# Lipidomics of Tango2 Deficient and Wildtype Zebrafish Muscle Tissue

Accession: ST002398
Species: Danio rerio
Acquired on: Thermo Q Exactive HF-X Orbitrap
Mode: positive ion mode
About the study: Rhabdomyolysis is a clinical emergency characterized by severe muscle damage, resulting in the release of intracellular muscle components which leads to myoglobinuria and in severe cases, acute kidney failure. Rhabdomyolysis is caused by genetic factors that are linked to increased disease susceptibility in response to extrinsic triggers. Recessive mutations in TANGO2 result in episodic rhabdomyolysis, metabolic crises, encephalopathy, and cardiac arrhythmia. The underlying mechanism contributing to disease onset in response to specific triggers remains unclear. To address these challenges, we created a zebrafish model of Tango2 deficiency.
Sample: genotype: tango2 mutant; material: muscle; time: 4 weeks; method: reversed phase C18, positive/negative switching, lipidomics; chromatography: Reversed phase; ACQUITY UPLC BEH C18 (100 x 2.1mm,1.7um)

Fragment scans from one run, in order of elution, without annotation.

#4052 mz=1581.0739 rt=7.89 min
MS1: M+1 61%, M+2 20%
125.0001 : 0.04; 184.0736 : 1.00; 185.0772 : 0.06

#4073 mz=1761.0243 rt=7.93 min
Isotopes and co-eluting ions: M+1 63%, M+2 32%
131.0859 : 0.17; 133.1016 : 0.08; 143.0858 : 0.06; 145.1015 : 0.10; 159.1172 : 0.07; 171.1168 : 0.06; 184.0735 : 0.07; 385.2749 : 0.10; 695.5045 : 1.00; 696.5081 : 0.74

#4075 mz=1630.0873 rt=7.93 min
125.0001 : 0.04; 184.0737 : 1.00

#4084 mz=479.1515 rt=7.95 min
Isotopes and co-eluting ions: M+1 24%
97.0113 : 1.00; 479.1535 : 0.08

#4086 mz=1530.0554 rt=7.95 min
125.0002 : 0.04; 184.0737 : 1.00

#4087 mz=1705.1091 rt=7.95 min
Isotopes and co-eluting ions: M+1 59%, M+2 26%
125.0003 : 0.05; 184.0737 : 1.00; 185.0773 : 0.06

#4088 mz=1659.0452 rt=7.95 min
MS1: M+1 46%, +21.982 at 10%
125.0002 : 0.04; 184.0737 : 1.00; 185.0772 : 0.06

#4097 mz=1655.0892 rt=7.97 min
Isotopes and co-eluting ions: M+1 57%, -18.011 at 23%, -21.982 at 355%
125.0002 : 0.04; 184.0737 : 1.00; 185.0773 : 0.06

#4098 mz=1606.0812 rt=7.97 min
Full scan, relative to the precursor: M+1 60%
125.0002 : 0.04; 184.0737 : 1.00; 185.0772 : 0.05

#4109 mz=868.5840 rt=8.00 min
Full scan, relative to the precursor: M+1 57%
86.0971 : 0.08; 125.0002 : 0.04; 184.0737 : 1.00

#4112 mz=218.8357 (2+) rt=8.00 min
60.5762 : 0.75; 93.0704 : 0.61; 121.1018 : 0.90; 135.1169 : 0.53; 149.1321 : 0.54; 159.1167 : 1.00; 172.9928 : 0.56; 177.0916 : 0.54; 177.1280 : 0.65; 216.0837 : 0.66

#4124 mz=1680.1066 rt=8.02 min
125.0001 : 0.04; 184.0737 : 1.00; 617.4569 : 0.03

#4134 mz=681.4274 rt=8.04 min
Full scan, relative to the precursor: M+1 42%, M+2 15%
425.1514 : 0.23; 457.1775 : 0.20; 481.2150 : 0.65; 513.2410 : 1.00; 535.2992 : 0.25; 537.2772 : 0.35; 569.3036 : 0.70; 591.3608 : 0.27; 625.3685 : 0.19; 647.4224 : 0.15

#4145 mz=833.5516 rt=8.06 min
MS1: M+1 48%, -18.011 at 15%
86.0971 : 0.07; 125.0003 : 0.03; 184.0737 : 1.00; 185.0771 : 0.12

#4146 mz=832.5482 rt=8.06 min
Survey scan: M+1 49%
86.0970 : 0.06; 184.0736 : 1.00

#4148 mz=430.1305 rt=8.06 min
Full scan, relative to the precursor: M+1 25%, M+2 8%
97.0112 : 1.00; 430.1318 : 0.06

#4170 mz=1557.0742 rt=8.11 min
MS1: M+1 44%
125.0002 : 0.04; 184.0737 : 1.00; 185.0772 : 0.06; 779.5402 : 0.03

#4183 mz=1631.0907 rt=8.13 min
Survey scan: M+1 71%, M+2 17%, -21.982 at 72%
125.0003 : 0.04; 184.0737 : 1.00; 185.0773 : 0.05

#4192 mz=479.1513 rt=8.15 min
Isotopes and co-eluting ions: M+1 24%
97.0112 : 1.00; 479.1529 : 0.08

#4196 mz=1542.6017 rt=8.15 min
107.0496 : 0.10; 135.0807 : 0.81; 184.0736 : 1.00; 211.1120 : 0.10; 251.1433 : 0.42; 255.1019 : 0.38; 295.1331 : 0.66; 509.1963 : 0.08; 549.2281 : 0.16; 1481.5876 : 0.66

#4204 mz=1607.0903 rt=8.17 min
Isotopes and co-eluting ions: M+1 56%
125.0002 : 0.04; 184.0737 : 1.00; 185.0772 : 0.06

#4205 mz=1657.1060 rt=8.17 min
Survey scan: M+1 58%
125.0002 : 0.05; 184.0737 : 1.00; 185.0772 : 0.06

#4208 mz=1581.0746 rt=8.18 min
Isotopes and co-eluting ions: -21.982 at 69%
125.0003 : 0.04; 184.0737 : 1.00; 185.0770 : 0.06

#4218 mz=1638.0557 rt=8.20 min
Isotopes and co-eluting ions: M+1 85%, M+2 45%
125.0001 : 0.04; 184.0736 : 1.00; 828.5551 : 0.04

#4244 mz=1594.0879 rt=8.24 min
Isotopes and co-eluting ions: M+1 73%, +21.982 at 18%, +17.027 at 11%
125.0002 : 0.04; 184.0737 : 1.00

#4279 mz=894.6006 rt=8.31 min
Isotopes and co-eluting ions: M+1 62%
86.0971 : 0.09; 125.0000 : 0.04; 184.0737 : 1.00

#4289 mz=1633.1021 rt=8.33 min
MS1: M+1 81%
125.0001 : 0.04; 184.0736 : 1.00; 185.0771 : 0.07

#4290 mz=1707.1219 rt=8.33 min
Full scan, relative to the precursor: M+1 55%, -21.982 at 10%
125.0002 : 0.05; 184.0737 : 1.00; 185.0772 : 0.05

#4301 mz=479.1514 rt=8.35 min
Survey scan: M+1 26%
97.0112 : 1.00; 479.1517 : 0.08

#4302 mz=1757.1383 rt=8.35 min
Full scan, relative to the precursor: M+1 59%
125.0002 : 0.05; 184.0737 : 1.00; 185.0773 : 0.05

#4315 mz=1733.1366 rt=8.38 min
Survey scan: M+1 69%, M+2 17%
125.0002 : 0.05; 184.0737 : 1.00; 185.0773 : 0.05

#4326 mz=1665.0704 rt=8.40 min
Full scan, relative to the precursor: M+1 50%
125.0002 : 0.04; 184.0736 : 1.00; 185.0771 : 0.05

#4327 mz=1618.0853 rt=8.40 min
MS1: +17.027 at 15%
125.0001 : 0.04; 184.0736 : 1.00

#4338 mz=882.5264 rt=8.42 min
86.0971 : 0.12; 91.0547 : 0.04; 125.0001 : 0.06; 184.0736 : 1.00; 185.0771 : 0.36; 186.0780 : 0.30; 187.0816 : 0.05; 697.5195 : 0.07

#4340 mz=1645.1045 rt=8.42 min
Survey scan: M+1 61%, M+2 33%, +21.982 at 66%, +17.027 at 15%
125.0002 : 0.04; 184.0736 : 1.00; 185.0771 : 0.06

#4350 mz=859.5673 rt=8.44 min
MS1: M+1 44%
86.0971 : 0.08; 125.0003 : 0.03; 184.0736 : 1.00; 185.0772 : 0.12

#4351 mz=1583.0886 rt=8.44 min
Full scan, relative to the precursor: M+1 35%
125.0002 : 0.04; 184.0736 : 1.00; 185.0771 : 0.06

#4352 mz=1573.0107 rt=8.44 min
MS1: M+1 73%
117.0703 : 0.06; 119.0862 : 0.06; 121.1015 : 0.09; 131.0860 : 0.08; 133.1013 : 0.07; 135.1172 : 0.06; 145.1016 : 0.06; 184.0738 : 0.38; 645.4890 : 1.00; 646.4924 : 0.93

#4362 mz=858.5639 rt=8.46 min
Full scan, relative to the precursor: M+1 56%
86.0970 : 0.08; 125.0002 : 0.03; 184.0736 : 1.00

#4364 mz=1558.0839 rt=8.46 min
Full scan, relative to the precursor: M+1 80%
125.0002 : 0.03; 184.0736 : 1.00; 804.5532 : 0.03

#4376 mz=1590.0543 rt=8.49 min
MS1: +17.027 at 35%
125.0000 : 0.04; 184.0736 : 1.00; 804.5550 : 0.06

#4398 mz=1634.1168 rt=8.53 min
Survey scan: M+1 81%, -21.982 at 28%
125.0002 : 0.03; 184.0736 : 1.00

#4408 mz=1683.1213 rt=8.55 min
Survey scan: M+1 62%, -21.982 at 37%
125.0001 : 0.04; 184.0736 : 1.00; 185.0771 : 0.05

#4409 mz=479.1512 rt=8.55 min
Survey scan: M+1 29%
97.0112 : 1.00; 479.1521 : 0.08

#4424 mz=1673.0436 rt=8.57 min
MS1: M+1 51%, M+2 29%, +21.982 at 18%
117.0702 : 0.10; 119.0859 : 0.11; 131.0858 : 0.13; 133.1014 : 0.07; 143.0858 : 0.05; 145.1013 : 0.08; 184.0737 : 0.17; 385.2745 : 0.07; 695.5040 : 1.00; 696.5076 : 0.83

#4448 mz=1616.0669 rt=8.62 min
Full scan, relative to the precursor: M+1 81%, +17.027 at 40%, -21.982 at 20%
125.0003 : 0.03; 184.0736 : 1.00; 185.0774 : 0.04; 780.5543 : 0.04

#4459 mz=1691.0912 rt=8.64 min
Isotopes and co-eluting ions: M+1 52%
125.0001 : 0.05; 184.0736 : 1.00; 185.0771 : 0.05

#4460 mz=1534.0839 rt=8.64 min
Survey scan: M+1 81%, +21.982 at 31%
125.0001 : 0.04; 184.0736 : 1.00

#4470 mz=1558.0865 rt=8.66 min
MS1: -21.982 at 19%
184.0736 : 1.00; 778.5400 : 0.03

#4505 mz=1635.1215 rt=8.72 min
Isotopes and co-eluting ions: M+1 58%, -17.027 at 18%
125.0001 : 0.04; 184.0737 : 1.00; 185.0771 : 0.05

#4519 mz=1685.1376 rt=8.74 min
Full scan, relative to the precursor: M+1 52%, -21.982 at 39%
125.0001 : 0.05; 184.0737 : 1.00; 185.0773 : 0.05

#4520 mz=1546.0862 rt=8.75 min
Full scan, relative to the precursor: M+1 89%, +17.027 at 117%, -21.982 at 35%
125.0002 : 0.03; 184.0736 : 1.00

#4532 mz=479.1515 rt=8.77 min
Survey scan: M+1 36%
97.0112 : 1.00; 479.1523 : 0.08

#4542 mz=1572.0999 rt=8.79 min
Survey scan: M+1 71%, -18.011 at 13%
125.0001 : 0.04; 184.0737 : 1.00; 185.0772 : 0.05

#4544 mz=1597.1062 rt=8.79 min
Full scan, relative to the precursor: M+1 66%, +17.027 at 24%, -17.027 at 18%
125.0002 : 0.04; 184.0737 : 1.00; 185.0772 : 0.06

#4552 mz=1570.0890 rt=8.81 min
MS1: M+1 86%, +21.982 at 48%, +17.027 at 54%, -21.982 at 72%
125.0002 : 0.04; 184.0736 : 1.00

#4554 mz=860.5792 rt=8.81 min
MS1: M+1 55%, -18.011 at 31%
86.0971 : 0.07; 125.0001 : 0.03; 184.0737 : 1.00

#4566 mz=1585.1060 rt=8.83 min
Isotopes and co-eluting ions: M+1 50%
125.0002 : 0.04; 184.0737 : 1.00; 185.0772 : 0.06

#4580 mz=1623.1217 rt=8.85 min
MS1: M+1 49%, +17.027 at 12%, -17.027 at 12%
125.0001 : 0.04; 184.0735 : 1.00; 185.0771 : 0.06

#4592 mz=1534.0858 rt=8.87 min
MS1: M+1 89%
184.0737 : 1.00
